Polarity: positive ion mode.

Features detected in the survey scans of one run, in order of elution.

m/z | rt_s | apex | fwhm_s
195.024 | 399 | 4.4e4 | 33
452.321 | 399 | 4.4e4 | 12
441.270 | 399 | 4.2e4 | 48
121.084 | 399 | 4.1e4 | 18
417.079 | 399 | 4.0e4 | 29
401.049 | 401 | 4.8e5 | 62
203.139 | 401 | 4.1e5 | 20
230.027 | 401 | 1.5e5 | 45
240.071 | 401 | 1.1e5 | 23
245.095 | 401 | 6.3e4 | 39
198.124 | 401 | 5.2e4 | 18
328.120 | 401 | 5.0e4 | 12
150.076 | 401 | 4.4e4 | 30
191.066 | 402 | 2.1e5 | 65
311.167 | 402 | 8.6e4 | 15
344.044 | 402 | 4.7e4 | 18
231.109 | 404 | 4.4e5 | 18
195.038 | 404 | 3.9e5 | 18
410.073 | 404 | 2.2e5 | 12
293.097 | 404 | 2.0e5 | 18
347.108 | 404 | 1.9e5 | 30
165.087 | 404 | 1.7e5 | 6
304.150 | 404 | 1.6e5 | 18
367.093 | 404 | 1.5e5 | 60
209.077 | 404 | 1.5e5 | 47
249.108 | 404 | 1.4e5 | 21
166.071 | 404 | 1.1e5 | 81
125.035 | 404 | 1.1e5 | 18
161.092 | 404 | 9.9e4 | 58
206.048 | 404 | 6.4e4 | 35
276.119 | 404 | 6.3e4 | 21
549.206 | 404 | 6.0e4 | 44
222.116 | 404 | 5.3e4 | 29
524.178 | 404 | 5.1e4 | 38
118.050 | 404 | 5.0e4 | 36
413.121 | 404 | 4.9e4 | 26
127.050 | 404 | 4.0e4 | 35
190.082 | 405 | 1.4e5 | 20
162.998 | 405 | 1.1e5 | 48
159.151 | 405 | 5.8e4 | 21
211.012 | 405 | 4.8e4 | 17
267.008 | 407 | 3.8e5 | 45
282.982 | 407 | 6.2e4 | 36
236.064 | 407 | 6.2e4 | 18
163.071 | 408 | 1.4e5 | 20
296.148 | 408 | 1.2e5 | 15
329.095 | 408 | 5.4e4 | 30
332.134 | 408 | 4.1e4 | 17
118.123 | 410 | 2.4e5 | 14
232.043 | 410 | 2.2e5 | 35
466.119 | 410 | 1.8e5 | 53
349.104 | 410 | 1.6e5 | 17
400.053 | 410 | 1.3e5 | 56
290.134 | 410 | 1.1e5 | 14
281.098 | 410 | 7.9e4 | 35
402.052 | 410 | 6.9e4 | 56
516.176 | 410 | 6.5e4 | 17
412.147 | 410 | 5.2e4 | 14
406.134 | 410 | 4.7e4 | 12
464.139 | 410 | 4.1e4 | 9
534.187 | 411 | 1.4e5 | 14
423.031 | 411 | 1.4e5 | 47
339.150 | 411 | 1.2e5 | 24
471.031 | 411 | 9.2e4 | 29
511.028 | 411 | 8.5e4 | 27
417.023 | 411 | 6.6e4 | 63
470.152 | 411 | 6.4e4 | 18
496.146 | 411 | 5.9e4 | 39
250.051 | 411 | 5.3e4 | 53
528.174 | 413 | 1.1e5 | 15
283.053 | 413 | 5.8e4 | 39
122.070 | 413 | 4.3e4 | 27
123.103 | 413 | 4.1e4 | 17
456.151 | 413 | 4.1e4 | 21
263.104 | 413 | 4.0e4 | 11
118.082 | 413 | 3.9e4 | 12
72.081 | 414 | 4.0e5 | 20
455.057 | 414 | 2.5e5 | 39
123.097 | 414 | 1.9e5 | 18
194.118 | 414 | 1.7e5 | 86
244.079 | 414 | 9.8e4 | 18
103.039 | 414 | 9.1e4 | 21
120.070 | 414 | 4.5e4 | 21
533.190 | 414 | 4.4e4 | 11
196.022 | 414 | 3.9e4 | 12
235.100 | 416 | 1.2e5 | 20
454.061 | 416 | 7.0e4 | 41
175.043 | 416 | 6.5e4 | 24
289.122 | 416 | 4.3e4 | 18
161.165 | 417 | 1.7e5 | 29
117.067 | 417 | 1.6e5 | 8
184.145 | 417 | 7.9e4 | 14
157.134 | 417 | 7.0e4 | 18
448.053 | 417 | 5.2e4 | 48
410.130 | 417 | 5.2e4 | 27
144.029 | 417 | 4.5e4 | 39
159.113 | 417 | 4.3e4 | 26
404.118 | 419 | 2.3e5 | 12
177.088 | 419 | 7.3e4 | 29
288.203 | 419 | 6.6e4 | 24
721.505 | 419 | 5.8e4 | 44
288.119 | 420 | 4.0e5 | 30
289.103 | 420 | 2.1e5 | 29
116.037 | 420 | 1.4e5 | 8
167.048 | 420 | 1.3e5 | 26
526.204 | 420 | 1.0e5 | 24
294.132 | 420 | 7.7e4 | 20
174.998 | 420 | 7.7e4 | 21
435.080 | 420 | 4.9e4 | 33
601.334 | 420 | 4.8e4 | 11
431.039 | 420 | 4.6e4 | 21
306.129 | 420 | 4.6e4 | 12
422.035 | 420 | 4.1e4 | 29
527.200 | 422 | 3.6e5 | 26
270.148 | 422 | 3.4e5 | 39
509.189 | 422 | 2.3e5 | 17
146.165 | 422 | 2.1e5 | 26
116.103 | 422 | 2.1e5 | 9
469.146 | 422 | 1.3e5 | 32
461.358 | 422 | 1.2e5 | 105
209.003 | 422 | 9.9e4 | 17
255.008 | 422 | 6.9e4 | 23
132.095 | 422 | 6.1e4 | 20
468.152 | 422 | 5.9e4 | 21
319.124 | 422 | 4.9e4 | 32
439.005 | 422 | 4.6e4 | 20
295.116 | 422 | 4.1e4 | 12
181.033 | 422 | 4.0e4 | 11
327.158 | 423 | 3.5e5 | 21
206.077 | 423 | 2.3e5 | 29
116.064 | 423 | 1.6e5 | 18
179.035 | 423 | 1.1e5 | 15
116.063 | 423 | 9.1e4 | 8
164.007 | 423 | 7.1e4 | 48
168.077 | 423 | 6.9e4 | 29
493.133 | 423 | 6.9e4 | 13
508.193 | 423 | 6.8e4 | 15
198.087 | 423 | 6.1e4 | 9
548.140 | 423 | 6.1e4 | 11
389.166 | 423 | 5.7e4 | 12
129.139 | 423 | 5.1e4 | 29
307.123 | 423 | 4.8e4 | 23
150.027 | 423 | 4.6e4 | 26
181.028 | 425 | 3.0e5 | 32
116.038 | 425 | 2.5e5 | 18
176.139 | 425 | 1.9e5 | 77
118.077 | 425 | 9.2e4 | 22
527.160 | 425 | 9.2e4 | 20
228.086 | 425 | 8.4e4 | 19
242.158 | 425 | 8.1e4 | 21
239.087 | 425 | 5.3e4 | 11
116.061 | 425 | 5.3e4 | 16
101.107 | 425 | 4.9e4 | 23
236.998 | 425 | 4.9e4 | 18
245.124 | 425 | 4.7e4 | 14
283.132 | 426 | 2.9e5 | 21
173.201 | 426 | 2.4e5 | 56
157.097 | 426 | 2.1e5 | 24
517.038 | 426 | 1.7e5 | 15
331.063 | 426 | 1.5e5 | 16
162.009 | 426 | 1.3e5 | 47
220.094 | 426 | 1.3e5 | 16
122.089 | 426 | 9.3e4 | 25
219.019 | 426 | 8.7e4 | 21
335.157 | 426 | 8.7e4 | 10
641.220 | 426 | 8.1e4 | 12
159.186 | 426 | 6.8e4 | 72
333.172 | 426 | 6.5e4 | 22
289.146 | 426 | 5.6e4 | 12
457.303 | 426 | 5.2e4 | 78
203.175 | 426 | 4.4e4 | 14
462.361 | 426 | 4.4e4 | 26
501.063 | 428 | 3.9e5 | 18
116.104 | 428 | 2.7e5 | 21
116.076 | 428 | 1.7e5 | 27
199.001 | 428 | 1.6e5 | 26
222.055 | 428 | 1.1e5 | 29
158.092 | 428 | 1.0e5 | 15
231.134 | 428 | 8.0e4 | 15
328.161 | 428 | 6.3e4 | 15
130.123 | 428 | 5.8e4 | 15
200.997 | 428 | 5.3e4 | 38
291.070 | 428 | 5.0e4 | 16
494.131 | 429 | 3.9e5 | 16
573.205 | 429 | 3.8e5 | 9
226.122 | 429 | 3.7e5 | 16
508.147 | 429 | 3.3e5 | 21
495.174 | 429 | 2.9e5 | 32
376.134 | 429 | 2.6e5 | 19
205.118 | 429 | 1.8e5 | 13
555.194 | 429 | 1.7e5 | 10
525.161 | 429 | 1.3e5 | 21
460.073 | 429 | 1.2e5 | 21
571.164 | 429 | 1.0e5 | 13
610.117 | 429 | 9.0e4 | 9
309.040 | 429 | 6.9e4 | 23
609.193 | 429 | 6.3e4 | 13
430.158 | 429 | 5.2e4 | 10
208.075 | 429 | 4.3e4 | 23
168.069 | 431 | 3.5e5 | 117
478.083 | 431 | 3.1e5 | 18
424.144 | 431 | 2.6e5 | 16
201.039 | 431 | 2.4e5 | 21
553.153 | 431 | 2.3e5 | 10
536.142 | 431 | 2.1e5 | 10
693.239 | 431 | 1.8e5 | 10
497.142 | 431 | 1.5e5 | 13
190.084 | 431 | 1.4e5 | 12
578.176 | 431 | 1.4e5 | 12
243.110 | 431 | 1.3e5 | 12
686.228 | 431 | 1.2e5 | 10
510.162 | 431 | 1.1e5 | 15
440.139 | 431 | 1.1e5 | 15
532.171 | 431 | 1.1e5 | 18
669.215 | 431 | 1.1e5 | 9
600.159 | 431 | 1.1e5 | 13
507.150 | 431 | 1.1e5 | 18
514.159 | 431 | 9.8e4 | 24
140.002 | 431 | 9.6e4 | 38
500.066 | 431 | 9.5e4 | 16
174.124 | 431 | 7.9e4 | 9
177.160 | 431 | 7.8e4 | 13
524.142 | 431 | 7.8e4 | 9
238.128 | 431 | 7.5e4 | 10
576.134 | 431 | 7.1e4 | 9
494.178 | 431 | 6.5e4 | 32
233.046 | 431 | 5.8e4 | 9
111.092 | 431 | 5.1e4 | 15
610.177 | 431 | 4.9e4 | 9
196.004 | 431 | 4.0e4 | 13
560.165 | 432 | 2.3e5 | 12
495.055 | 432 | 1.8e5 | 15
500.144 | 432 | 1.0e5 | 15
593.147 | 432 | 9.7e4 | 12
420.094 | 432 | 8.1e4 | 18
477.045 | 432 | 7.6e4 | 16
655.200 | 432 | 6.8e4 | 10
243.061 | 432 | 6.7e4 | 45
521.094 | 432 | 5.5e4 | 13
472.146 | 432 | 5.1e4 | 12
481.114 | 432 | 5.1e4 | 15
382.148 | 432 | 4.6e4 | 18
143.118 | 432 | 4.0e4 | 15
461.070 | 434 | 4.6e5 | 16
511.158 | 434 | 3.7e5 | 12
465.152 | 434 | 2.2e5 | 10
493.148 | 434 | 1.6e5 | 12
571.180 | 434 | 1.5e5 | 7
304.150 | 434 | 1.2e5 | 12
245.076 | 434 | 1.0e5 | 15
691.220 | 434 | 9.7e4 | 7
539.154 | 434 | 9.3e4 | 9
484.146 | 434 | 9.2e4 | 10
122.080 | 434 | 9.0e4 | 7
570.183 | 434 | 8.9e4 | 10
370.114 | 434 | 8.5e4 | 16
495.115 | 434 | 8.5e4 | 13
372.070 | 434 | 8.1e4 | 13
305.147 | 434 | 8.0e4 | 9
315.118 | 434 | 6.8e4 | 12
342.103 | 434 | 6.4e4 | 9
542.154 | 434 | 6.1e4 | 13
326.108 | 434 | 5.8e4 | 21
163.111 | 434 | 5.7e4 | 15
437.121 | 434 | 5.6e4 | 16
319.095 | 434 | 5.6e4 | 13
492.151 | 434 | 4.7e4 | 9
115.939 | 434 | 4.7e4 | 13
214.082 | 434 | 4.5e4 | 24
130.050 | 435 | 2.6e5 | 13
261.144 | 435 | 2.5e5 | 13
437.108 | 435 | 2.1e5 | 15
74.096 | 435 | 1.8e5 | 100
191.103 | 435 | 1.7e5 | 9
350.088 | 435 | 1.4e5 | 12
290.110 | 435 | 1.4e5 | 18
426.105 | 435 | 1.4e5 | 10
406.078 | 435 | 1.3e5 | 9
201.087 | 435 | 1.3e5 | 16
473.142 | 435 | 1.3e5 | 9
478.099 | 435 | 1.2e5 | 12
127.050 | 435 | 1.2e5 | 15
422.109 | 435 | 1.2e5 | 12
332.078 | 435 | 1.1e5 | 10
460.088 | 435 | 9.5e4 | 13
502.158 | 435 | 8.4e4 | 10
405.082 | 435 | 7.9e4 | 22
477.102 | 435 | 7.5e4 | 13
412.124 | 435 | 7.3e4 | 18
491.152 | 435 | 6.5e4 | 10
517.171 | 435 | 6.5e4 | 7
617.220 | 435 | 5.9e4 | 7
213.087 | 435 | 5.0e4 | 15
395.097 | 437 | 4.5e5 | 65
116.067 | 437 | 4.3e5 | 7
468.137 | 437 | 3.6e5 | 10
378.083 | 437 | 3.1e5 | 18
190.107 | 437 | 3.0e5 | 33
187.108 | 437 | 2.8e5 | 12
413.120 | 437 | 2.5e5 | 19
315.034 | 437 | 2.1e5 | 9
558.147 | 437 | 2.0e5 | 15
515.153 | 437 | 1.8e5 | 13
194.048 | 437 | 1.7e5 | 15
576.157 | 437 | 1.7e5 | 13
217.118 | 437 | 1.6e5 | 24
189.039 | 437 | 1.4e5 | 16
540.137 | 437 | 1.4e5 | 16
360.072 | 437 | 1.3e5 | 16
476.131 | 437 | 1.3e5 | 13
417.079 | 437 | 9.7e4 | 25
400.125 | 437 | 8.9e4 | 12
172.060 | 437 | 8.9e4 | 9
455.131 | 437 | 8.4e4 | 22
310.176 | 437 | 8.2e4 | 16
470.153 | 437 | 8.1e4 | 10
353.118 | 437 | 7.4e4 | 16
310.076 | 437 | 7.1e4 | 16
218.047 | 437 | 7.0e4 | 21
134.061 | 437 | 6.4e4 | 9
352.105 | 437 | 6.3e4 | 38
301.102 | 437 | 6.2e4 | 13
440.058 | 437 | 6.0e4 | 31
368.099 | 437 | 5.3e4 | 9
478.155 | 437 | 5.2e4 | 6
562.181 | 437 | 4.8e4 | 18
170.118 | 437 | 4.7e4 | 61
392.118 | 438 | 4.0e5 | 12
418.076 | 438 | 3.7e5 | 27
466.119 | 438 | 3.1e5 | 9
369.042 | 438 | 2.5e5 | 13
414.104 | 438 | 2.3e5 | 21
138.049 | 438 | 2.1e5 | 19
189.123 | 438 | 1.5e5 | 13
171.029 | 438 | 1.3e5 | 12
155.010 | 438 | 1.2e5 | 13
306.081 | 438 | 1.2e5 | 13
270.073 | 438 | 1.1e5 | 9
395.110 | 438 | 9.9e4 | 21
272.076 | 438 | 8.7e4 | 27
400.065 | 438 | 6.7e4 | 12
205.064 | 438 | 6.6e4 | 13
450.124 | 438 | 6.6e4 | 7
354.202 | 438 | 6.3e4 | 28
421.145 | 438 | 5.7e4 | 10
541.179 | 438 | 5.6e4 | 10
292.102 | 438 | 4.9e4 | 7
175.090 | 438 | 4.8e4 | 74
443.103 | 440 | 4.0e5 | 35
150.058 | 440 | 2.8e5 | 21
176.055 | 440 | 9.1e4 | 16
236.057 | 440 | 8.3e4 | 19
229.082 | 440 | 6.5e4 | 30
385.016 | 440 | 5.9e4 | 10
279.093 | 440 | 4.4e4 | 65
419.060 | 440 | 4.3e4 | 19
538.162 | 441 | 3.0e5 | 13
528.135 | 441 | 2.6e5 | 10
176.092 | 441 | 1.6e5 | 19
150.076 | 441 | 1.4e5 | 25
544.131 | 441 | 9.9e4 | 28
356.120 | 441 | 8.4e4 | 10
324.092 | 441 | 5.3e4 | 18
434.050 | 441 | 4.4e4 | 10
237.196 | 441 | 3.9e4 | 6
620.162 | 443 | 1.3e5 | 12
638.174 | 443 | 1.1e5 | 10
463.028 | 443 | 1.0e5 | 26
191.111 | 443 | 8.6e4 | 15
586.198 | 443 | 5.7e4 | 6
273.038 | 443 | 5.4e4 | 37
208.154 | 443 | 5.1e4 | 64
87.055 | 443 | 4.8e4 | 9
123.044 | 444 | 4.8e5 | 13
147.044 | 444 | 3.2e5 | 12
616.173 | 444 | 2.6e5 | 12
606.147 | 444 | 2.0e5 | 12
423.092 | 444 | 2.0e5 | 50
630.189 | 444 | 1.9e5 | 13
648.199 | 444 | 1.8e5 | 12
587.195 | 444 | 1.5e5 | 12
446.058 | 444 | 1.5e5 | 35
229.154 | 444 | 1.5e5 | 15
577.168 | 444 | 1.4e5 | 10
347.097 | 444 | 1.2e5 | 22
205.097 | 444 | 1.2e5 | 19
366.149 | 444 | 1.1e5 | 10
204.106 | 444 | 1.1e5 | 19
598.163 | 444 | 7.2e4 | 12
230.066 | 444 | 6.9e4 | 21
112.087 | 444 | 5.0e4 | 33
98.078 | 444 | 4.5e4 | 7
190.102 | 444 | 4.5e4 | 10
216.134 | 444 | 4.1e4 | 12
156.075 | 446 | 3.1e5 | 12
122.081 | 446 | 2.9e5 | 12
119.049 | 446 | 2.6e5 | 12
469.037 | 446 | 1.2e5 | 25
142.096 | 446 | 1.2e5 | 13
233.135 | 446 | 9.8e4 | 12
